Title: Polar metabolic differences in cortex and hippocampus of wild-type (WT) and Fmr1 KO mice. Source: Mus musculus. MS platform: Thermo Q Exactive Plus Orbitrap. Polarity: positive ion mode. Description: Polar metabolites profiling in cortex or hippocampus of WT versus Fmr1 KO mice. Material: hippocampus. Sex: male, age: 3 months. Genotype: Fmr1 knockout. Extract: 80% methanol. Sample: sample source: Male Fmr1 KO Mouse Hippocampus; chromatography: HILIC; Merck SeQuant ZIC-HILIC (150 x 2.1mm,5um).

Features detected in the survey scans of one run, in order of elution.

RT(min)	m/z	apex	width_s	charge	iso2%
6.87	117.068	1.1e6	19	-	-
6.87	131.086	6.2e5	87	-	-
6.87	589.172	5.8e5	16	-	-
6.87	746.215	2.8e5	7	-	-
6.87	126.091	2.6e5	23	-	-
6.87	219.134	2.5e5	23	-	-
6.87	139.015	2.2e5	19	-	-
6.87	247.129	1.4e5	27	-	-
6.87	211.105	1.4e5	7	-	-
6.89	688.892	6.3e5	11	-	-
6.89	689.201	3.3e5	16	-	-
6.89	153.054	2.7e5	20	-	-
6.89	118.123	2.5e5	20	-	-
6.89	940.677	2.3e5	29	-	-
6.89	814.052	2.3e5	13	-	-
6.89	174.149	2.1e5	7	-	-
6.91	322.054	1.0e6	22	-	-
6.91	104.107	8.1e5	7	-	-
6.91	369.212	4.7e5	36	-	-
6.91	129.139	1.3e5	14	-	-
6.94	116.076	7.0e5	23	-	-
6.94	746.300	4.7e5	9	-	-
6.94	158.092	3.8e5	13	-	-
6.94	290.160	3.7e5	20	-	-
6.94	116.079	3.3e5	20	-	-
6.94	163.053	3.0e5	20	-	-
6.94	273.108	2.7e5	27	-	-
6.94	385.219	2.5e5	24	-	-
6.94	307.084	2.5e5	20	-	-
6.94	242.151	2.5e5	24	-	-
6.94	941.280	2.3e5	7	-	-
6.94	125.071	1.7e5	70	-	-
6.94	221.113	1.7e5	11	-	-
6.94	218.113	1.6e5	23	-	-
6.94	200.093	1.4e5	14	-	-
6.96	247.165	7.3e5	22	-	-
6.96	126.103	3.6e5	14	-	-
6.96	116.057	3.2e5	9	-	-
6.96	226.045	2.4e5	13	-	-
6.96	109.076	2.4e5	40	-	-
6.96	171.089	2.0e5	29	-	-
6.96	259.190	1.9e5	76	-	-
6.99	689.047	5.0e5	11	-	-
6.99	162.149	2.6e5	7	-	-
7.01	95.050	1.1e6	19	-	-
7.01	118.065	7.4e5	16	-	-
7.01	889.247	2.2e5	11	-	-
7.01	374.239	1.8e5	24	-	-
7.03	810.132	5.4e5	29	-	-
7.03	146.165	4.4e5	34	-	-
7.03	234.077	4.2e5	45	-	-
7.03	235.129	2.3e5	16	-	-
7.03	457.190	2.2e5	36	-	-
7.06	746.382	4.1e5	14	-	-
7.06	688.969	4.1e5	16	-	-
7.06	121.065	3.7e5	17	-	-
7.06	372.083	2.8e5	9	-	-
7.06	219.097	2.4e5	19	-	-
7.06	243.095	2.4e5	14	-	-
7.06	947.916	2.0e5	11	-	-
7.06	103.055	1.6e5	13	-	-
7.08	163.111	2.8e5	4	-	-
7.08	128.071	2.5e5	16	-	-
7.08	133.061	2.4e5	13	-	-
7.08	853.124	1.9e5	10	-	-
7.10	254.123	9.2e5	10	-	-
7.10	138.055	8.0e5	43	-	-
7.10	201.123	3.6e5	11	-	-
7.10	144.085	3.2e5	16	-	-
7.10	746.551	2.7e5	10	-	-
7.10	262.128	2.1e5	20	-	-
7.10	90.055	1.9e5	14	-	-
7.13	128.071	3.3e5	13	-	-
7.13	74.061	2.5e5	23	-	-
7.15	212.090	2.6e5	7	-	-
7.18	350.101	1.1e6	19	-	-
7.18	162.179	1.1e6	21	-	-
7.18	162.095	9.1e5	19	-	-
7.18	146.060	2.3e5	14	-	-
7.20	246.145	9.6e5	17	-	-
7.20	323.217	6.7e5	14	-	-
7.22	123.085	7.8e5	17	-	-
7.22	197.090	3.4e5	26	-	-
7.22	398.130	2.9e5	26	-	-
7.25	153.041	4.1e5	16	-	-
7.25	161.132	2.0e5	10	-	-
7.25	83.061	2.0e5	43	-	-
7.27	100.112	8.4e5	56	-	-
7.27	147.115	7.5e5	19	-	-
7.27	85.029	4.6e5	23	-	-
7.27	161.130	4.0e5	13	-	-
7.27	194.118	3.9e5	47	-	-
7.27	101.060	2.5e5	30	-	-
7.30	144.102	7.7e5	20	-	-
7.30	146.100	4.8e5	10	-	-
7.30	129.102	3.6e5	20	-	-
7.30	146.135	2.5e5	24	-	-
7.30	195.123	2.5e5	34	-	-
7.32	162.127	1.1e6	20	-	-
7.32	746.383	9.3e5	11	-	-
7.32	244.129	8.4e5	19	-	-
7.32	274.187	3.9e5	26	-	-
7.32	171.096	2.9e5	27	-	-
7.32	276.066	2.1e5	14	-	-
7.34	596.076	6.7e5	29	-	-
7.34	307.095	6.5e5	11	-	-
7.34	778.279	3.1e5	10	-	-
7.34	212.090	2.4e5	9	-	-
7.34	129.066	2.0e5	13	-	-
7.37	146.125	4.6e5	23	-	-
7.39	82.014	3.0e5	90	-	-
7.39	224.113	2.8e5	14	-	-
7.39	940.984	1.9e5	10	-	-
7.39	151.097	1.7e5	24	-	-
7.42	149.027	7.7e5	14	-	-
7.42	168.049	2.9e5	10	-	-
7.42	130.086	2.2e5	19	-	-
7.42	194.085	2.1e5	23	-	-
7.42	300.278	2.0e5	22	-	-
7.42	156.102	1.8e5	9	-	-
7.42	374.155	1.6e5	17	-	-
7.42	657.234	1.4e5	20	-	-
7.42	190.119	1.3e5	14	-	-
7.44	162.134	5.6e5	6	-	-
7.44	247.129	5.3e5	16	-	-
7.44	163.113	3.3e5	10	-	-
7.44	159.113	2.6e5	39	-	-
7.44	246.181	2.5e5	11	-	-
7.44	173.165	1.7e5	17	-	-
7.44	90.092	1.6e5	24	-	-
7.44	284.197	1.2e5	17	-	-
7.46	147.022	5.5e5	14	-	-
7.46	472.240	4.6e5	27	-	-
7.46	239.139	3.5e5	27	-	-
7.46	428.036	3.2e5	16	-	-
7.46	357.213	3.1e5	33	-	-
7.46	779.487	2.0e5	16	-	-
7.46	203.053	1.8e5	14	-	-
7.46	947.744	1.6e5	7	-	-
7.46	597.078	1.6e5	14	-	-
7.46	652.071	1.3e5	7	-	-
7.49	279.118	5.4e5	19	-	-
7.49	308.091	4.5e5	30	-	-
7.49	87.092	2.7e5	42	-	-
7.49	948.024	2.1e5	13	-	-
7.49	909.235	1.8e5	10	-	-
7.49	779.560	1.8e5	14	-	-
7.49	235.092	1.7e5	11	-	-
7.49	168.066	1.4e5	13	-	-
7.49	334.139	1.4e5	7	-	-
7.49	669.680	1.2e5	16	-	-
7.49	715.484	9.6e4	10	-	-
7.51	203.103	9.7e5	16	-	-
7.51	689.202	6.7e5	30	-	-
7.51	123.040	4.3e5	100	-	-
7.51	222.097	4.3e5	20	-	-
7.51	292.115	4.0e5	13	-	-
7.51	155.011	2.6e5	14	-	-
7.51	285.013	2.1e5	14	-	-
7.51	261.108	1.4e5	13	-	-
7.51	109.076	1.2e5	13	-	-
7.51	142.159	1.2e5	17	-	-
7.51	145.050	1.1e5	10	-	-
7.53	158.154	9.3e5	29	-	-
7.53	155.154	8.3e5	9	-	-
7.53	173.021	7.7e5	14	-	-
7.53	185.111	7.3e5	6	-	-
7.53	215.154	5.8e5	6	-	-
7.53	384.150	5.2e5	20	-	-
7.53	429.208	4.5e5	19	-	-
7.53	332.075	4.4e5	19	-	-
7.53	255.101	4.0e5	13	-	-
7.53	441.155	3.2e5	23	-	-
7.53	330.129	2.8e5	17	-	-
7.53	204.098	2.5e5	19	-	-
7.53	116.107	2.0e5	7	-	-
7.53	234.077	1.8e5	17	-	-
7.53	196.073	1.8e5	13	-	-
7.53	422.106	1.3e5	12	-	-
7.56	168.077	8.7e5	16	-	-
7.56	358.170	3.0e5	14	-	-
7.56	366.140	2.2e5	20	-	-
7.56	272.134	1.9e5	16	-	-
7.56	95.061	1.8e5	16	-	-
7.56	225.131	1.8e5	27	-	-
7.56	81.045	1.7e5	14	-	-
7.56	387.088	1.6e5	16	-	-
7.56	160.060	1.5e5	12	-	-
7.56	98.097	1.4e5	17	-	-
7.56	254.069	1.3e5	12	-	-
7.56	261.144	1.3e5	13	-	-
7.56	160.043	1.2e5	17	-	-
7.56	379.171	1.1e5	16	-	-
7.56	275.124	1.0e5	9	-	-
7.58	203.139	7.5e5	30	-	-
7.58	350.101	7.0e5	20	-	-
7.58	291.155	6.8e5	19	-	-
7.58	284.134	5.9e5	20	-	-
7.58	406.132	5.8e5	16	-	-
7.58	192.050	5.2e5	26	-	-
